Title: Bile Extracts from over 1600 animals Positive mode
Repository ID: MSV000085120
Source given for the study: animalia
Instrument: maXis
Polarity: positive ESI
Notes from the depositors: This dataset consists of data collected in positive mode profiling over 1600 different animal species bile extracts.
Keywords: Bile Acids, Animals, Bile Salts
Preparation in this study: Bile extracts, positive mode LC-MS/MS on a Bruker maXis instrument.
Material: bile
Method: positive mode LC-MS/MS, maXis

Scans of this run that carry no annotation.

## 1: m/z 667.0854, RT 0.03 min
[167.0187,5];[355.9698,4];[357.2066,4];[402.9082,4];[407.0952,4];[437.1158,4];[540.0072,10];[622.0370,100];[622.9564,7];[623.0191,13]

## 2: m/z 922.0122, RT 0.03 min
[644.0323,5];[790.0033,6];[922.0144,100]

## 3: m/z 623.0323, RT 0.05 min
[331.9518,15];[393.9698,23];[413.9785,16];[415.9692,14];[455.9894,21];[475.9921,23];[477.9881,42];[540.0083,100];[558.0181,33];[623.0318,91]

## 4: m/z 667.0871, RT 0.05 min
[331.2258,4];[455.9682,4];[478.0044,4];[478.9126,4];[540.0095,5];[546.9808,4];[558.0253,9];[621.9247,13];[622.0333,100];[623.0323,18]

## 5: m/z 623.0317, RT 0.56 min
[331.9578,14];[393.9715,25];[413.9794,14];[415.9725,16];[455.9854,17];[475.9931,24];[477.9879,37];[540.0062,100];[558.0156,35];[623.0310,79]

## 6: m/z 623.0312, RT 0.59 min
[393.9720,24];[413.9748,15];[415.9748,17];[455.9862,18];[475.9947,25];[477.9904,38];[540.0064,100];[541.0110,14];[558.0129,32];[623.0321,93]

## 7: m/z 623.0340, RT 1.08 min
[393.9725,23];[413.9760,19];[415.9727,15];[455.9857,19];[475.9942,30];[477.9900,46];[540.0045,100];[541.0092,13];[558.0178,36];[623.0312,88]

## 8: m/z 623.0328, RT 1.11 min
[331.9549,16];[393.9679,25];[413.9745,18];[415.9695,14];[455.9907,20];[475.9952,23];[477.9880,39];[540.0061,100];[558.0177,35];[623.0323,91]

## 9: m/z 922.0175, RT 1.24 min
[301.1273,4];[327.0596,4];[346.0622,4];[366.0669,4];[447.9929,4];[624.1924,4];[690.1104,3];[789.9027,3];[922.0131,100]

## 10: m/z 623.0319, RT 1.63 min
[331.9524,15];[393.9692,23];[413.9781,15];[415.9711,17];[455.9886,25];[475.9919,25];[477.9901,44];[540.0072,100];[558.0176,36];[623.0336,91]

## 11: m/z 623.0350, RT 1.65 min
[331.9560,12];[393.9701,25];[413.9782,16];[415.9728,18];[455.9872,22];[475.9963,23];[477.9890,44];[540.0061,100];[558.0170,35];[623.0329,96]

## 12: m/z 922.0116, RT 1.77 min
[95.0421,5];[482.9749,6];[789.9984,5];[815.4806,5];[922.0120,100]

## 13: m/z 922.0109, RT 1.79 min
[269.1096,4];[284.1891,5];[297.1373,5];[309.1293,4];[522.0549,4];[532.3947,4];[789.9926,7];[922.0153,100]

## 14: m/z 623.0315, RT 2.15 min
[331.9540,13];[393.9702,29];[413.9770,19];[415.9741,18];[455.9877,21];[475.9970,30];[477.9894,42];[540.0058,100];[558.0141,36];[623.0313,93]

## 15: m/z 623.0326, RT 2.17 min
[331.9554,15];[393.9712,26];[413.9760,17];[415.9723,13];[455.9883,19];[475.9958,21];[477.9882,44];[540.0067,100];[558.0176,37];[623.0327,90]

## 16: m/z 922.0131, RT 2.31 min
[279.1530,4];[408.1223,4];[610.0723,4];[677.9848,4];[789.9807,5];[922.0178,100]

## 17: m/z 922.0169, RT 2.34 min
[263.1331,4];[408.0771,5];[424.1261,5];[637.1130,4];[788.7535,4];[789.9672,5];[922.0208,100]

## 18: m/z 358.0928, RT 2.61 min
[148.0057,100];[175.1144,8];[186.0536,10];[187.0392,39];[233.0789,20];[250.1605,8];[311.1685,7];[312.0540,79];[313.0599,9];[313.1187,8]

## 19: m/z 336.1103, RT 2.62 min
[109.0625,5];[126.0222,30];[137.0605,100];[138.0643,9];[165.0550,82];[166.0585,9];[290.0601,4]

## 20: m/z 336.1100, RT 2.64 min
[108.0105,3];[109.0663,5];[126.0223,33];[137.0606,100];[138.0625,7];[165.0545,72];[166.0580,7];[290.0674,6]

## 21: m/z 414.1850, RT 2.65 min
[104.1088,16];[184.0745,100];[200.0008,6];[217.9970,9];[327.9837,7];[346.0268,33];[347.0282,8];[364.0385,11];[392.0626,37];[393.0688,6]

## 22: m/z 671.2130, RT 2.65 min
[126.0214,22];[137.0598,26];[165.0547,66];[166.0554,8];[290.0697,100];[291.0719,13];[292.0620,14];[380.0707,7];[392.0614,9];[392.1126,6]

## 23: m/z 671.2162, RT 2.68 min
[126.0227,29];[137.0617,24];[165.0555,58];[166.0588,5];[290.0676,100];[291.0711,11];[292.0599,4]

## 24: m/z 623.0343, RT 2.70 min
[393.9701,20];[413.9754,13];[415.9703,18];[455.9864,20];[475.9962,27];[477.9903,36];[540.0062,100];[541.0089,13];[558.0134,34];[623.0338,87]

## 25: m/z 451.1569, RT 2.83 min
[237.0735,100];[238.0770,11];[239.0792,4];[239.1255,24];[241.1411,3]

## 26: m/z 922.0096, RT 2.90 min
[104.1089,13];[319.8947,5];[462.1505,5];[547.1643,5];[573.1438,5];[624.6578,5];[662.0754,6];[677.9672,8];[723.3492,5];[922.0198,100]

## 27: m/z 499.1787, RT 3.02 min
[177.0944,23];[204.1418,16];[258.0852,11];[286.1111,46];[300.1266,73];[305.1743,18];[323.1855,50];[328.1173,100];[329.1262,17];[453.1284,34]

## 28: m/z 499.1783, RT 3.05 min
[177.0906,18];[204.1381,20];[218.0444,13];[218.1503,12];[274.1119,14];[286.1097,21];[300.1257,58];[323.1770,41];[328.1201,100];[453.1357,37]

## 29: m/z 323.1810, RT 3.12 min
[123.1204,6];[135.1187,6];[177.0207,5];[180.0384,5];[204.0711,5];[210.1055,5];[305.1799,16];[306.1813,7];[321.1700,6];[323.1824,100]

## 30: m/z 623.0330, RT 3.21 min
[323.1824,38];[331.9517,15];[393.9708,25];[413.9762,18];[455.9866,23];[475.9951,25];[477.9901,38];[540.0052,100];[558.0181,34];[623.0338,98]

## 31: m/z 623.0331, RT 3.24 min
[323.1827,14];[331.9554,13];[393.9715,23];[413.9773,16];[455.9898,21];[475.9961,22];[477.9906,38];[540.0070,100];[558.0191,37];[623.0334,87]

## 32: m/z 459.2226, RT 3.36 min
[151.0872,7];[205.1543,7];[227.1162,7];[281.1651,11];[283.1866,100];[284.1566,10];[284.1956,23];[289.1935,6];[335.2303,10];[459.2252,16]

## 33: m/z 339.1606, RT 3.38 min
[121.1001,9];[187.1463,6];[223.1073,7];[279.1048,14];[291.1309,11];[296.2338,6];[321.1474,64];[322.1542,11];[337.1563,17];[339.1597,100]

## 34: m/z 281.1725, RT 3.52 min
[105.0658,13];[107.0858,13];[133.0911,10];[141.0722,10];[149.0251,12];[161.1028,12];[179.1104,14];[199.9855,16];[263.1475,15];[281.1725,100]

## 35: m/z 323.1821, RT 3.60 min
[108.0113,3];[129.0665,2];[187.0919,3];[195.1157,2];[246.1134,4];[274.1140,2];[303.1531,16];[304.1582,3];[321.1660,40];[323.1819,100]

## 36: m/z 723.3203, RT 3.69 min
[191.1451,18];[192.1506,4];[219.1382,100];[220.1407,12];[326.1395,4];[344.1516,59];[345.1572,9];[346.1423,5]

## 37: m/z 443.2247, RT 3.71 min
[184.0713,6];[265.1746,34];[266.1828,7];[267.1927,100];[268.1545,5];[268.1876,11];[317.1387,6];[418.1003,5];[418.1199,6];[443.2306,6]

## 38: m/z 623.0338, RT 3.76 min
[331.9537,13];[393.9716,25];[413.9785,18];[415.9727,14];[455.9892,19];[475.9932,23];[477.9900,37];[540.0065,100];[558.0183,33];[623.0307,98]

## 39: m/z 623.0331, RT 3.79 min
[331.9530,14];[393.9702,22];[413.9753,15];[455.9886,21];[475.9948,27];[477.9894,40];[540.0051,100];[541.0104,12];[558.0182,33];[623.0334,94]

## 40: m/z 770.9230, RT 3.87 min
[335.2365,18];[353.2483,13];[460.2513,26];[478.2616,58];[479.2651,18];[496.2717,100];[497.2751,30];[498.2728,10];[514.2829,58];[515.2852,19]

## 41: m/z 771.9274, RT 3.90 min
[337.2514,15];[462.2663,100];[463.2691,27];[464.2675,7];[478.2611,8];[480.2760,42];[481.2801,12];[498.2871,28];[499.2904,8];[516.2975,10]

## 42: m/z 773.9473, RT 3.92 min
[337.2519,15];[338.2560,4];[462.2660,100];[463.2693,30];[464.2680,9];[480.2766,42];[481.2799,12];[498.2869,29];[499.2921,9];[516.2981,11]

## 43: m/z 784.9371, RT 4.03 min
[337.2517,18];[462.2655,97];[463.2710,31];[480.2759,33];[481.2819,11];[498.2874,26];[502.2636,12];[520.2704,23];[538.2811,100];[539.2834,31]

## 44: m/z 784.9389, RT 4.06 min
[337.2512,15];[462.2668,99];[463.2695,31];[480.2763,42];[481.2810,12];[498.2898,25];[502.2590,13];[520.2706,25];[538.2819,100];[539.2839,35]

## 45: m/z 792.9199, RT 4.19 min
[337.2505,17];[462.2660,100];[463.2674,27];[464.2652,11];[480.2744,31];[481.2809,10];[498.2926,14];[500.2183,11];[520.2675,9];[538.2794,30]

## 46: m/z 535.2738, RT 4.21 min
[148.0036,38];[337.2502,40];[395.2556,23];[413.2660,37];[462.2665,100];[463.2716,31];[484.2472,48];[500.2128,14];[502.2621,34];[520.2696,30]

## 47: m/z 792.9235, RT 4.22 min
[337.2517,20];[338.2556,10];[462.2663,100];[463.2697,34];[464.2647,12];[480.2762,33];[498.2870,18];[500.2074,10];[538.2786,28];[539.2854,9]

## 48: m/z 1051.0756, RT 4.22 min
[462.2657,58];[463.2684,19];[480.2810,41];[481.2833,18];[498.2881,48];[516.2988,31];[538.2808,100];[539.2830,29];[1031.5999,19];[1032.5935,13]

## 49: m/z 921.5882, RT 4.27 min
[337.2531,16];[388.2838,8];[406.2915,8];[462.2670,100];[463.2707,28];[464.2656,10];[480.2772,40];[481.2803,12];[498.2887,19];[516.2985,7]

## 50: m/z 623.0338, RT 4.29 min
[393.9703,22];[413.9769,14];[415.9742,13];[455.9841,20];[475.9921,22];[477.9898,38];[540.0060,99];[541.0123,14];[558.0170,33];[623.0312,100]

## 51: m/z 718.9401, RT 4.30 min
[319.2391,8];[337.2521,21];[388.2862,9];[406.2970,17];[462.2648,100];[463.2732,25];[464.2679,9];[480.2707,25];[481.2852,12];[498.2860,20]

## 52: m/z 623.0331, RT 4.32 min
[331.9550,12];[393.9701,24];[413.9788,15];[415.9717,14];[455.9873,19];[475.9956,21];[477.9900,37];[540.0067,100];[558.0157,31];[623.0314,95]

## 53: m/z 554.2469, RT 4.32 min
[104.1087,6];[148.0044,3];[184.0740,26];[258.1023,2];[414.2698,2];[500.2129,4];[518.2136,4];[536.2302,13];[537.2475,5];[554.2465,100]

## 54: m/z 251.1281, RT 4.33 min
[105.0756,19];[107.0913,20];[119.0602,23];[138.0908,17];[145.1026,17];[159.1200,29];[182.0969,22];[224.1434,100];[225.1415,39];[251.1250,27]

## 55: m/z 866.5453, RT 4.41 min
[337.2521,17];[462.2665,100];[463.2711,31];[464.2699,9];[480.2730,23];[481.2682,8];[498.2863,11];[499.2925,6];[520.2726,6];[538.2753,7]

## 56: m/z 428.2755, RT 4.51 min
[99.0461,10];[131.0839,3];[159.1150,4];[185.1372,3];[197.0975,3];[199.1428,4];[201.1004,2];[268.1641,2];[426.2631,5];[428.2742,100]

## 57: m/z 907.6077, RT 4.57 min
[337.2511,23];[354.2774,100];[355.2804,26];[372.2879,68];[373.2916,18];[390.2979,21];[408.3085,41];[409.3129,10];[464.2809,45];[465.2854,13]

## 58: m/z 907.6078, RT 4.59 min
[337.2518,23];[354.2779,100];[355.2805,27];[372.2883,68];[373.2919,18];[390.2991,20];[408.3088,36];[409.3137,9];[464.2816,49];[465.2847,13]

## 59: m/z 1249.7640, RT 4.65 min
[464.2827,100];[465.2838,26];[466.2860,12];[482.2922,75];[483.2928,28];[500.3038,46];[501.3083,14];[999.6028,63];[1000.6102,34];[1001.6000,13]

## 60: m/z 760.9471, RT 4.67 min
[462.2697,10];[464.2807,100];[465.2828,29];[466.2805,13];[482.2933,14];[486.2647,27];[504.2767,25];[505.2773,8];[522.2819,52];[523.2907,14]
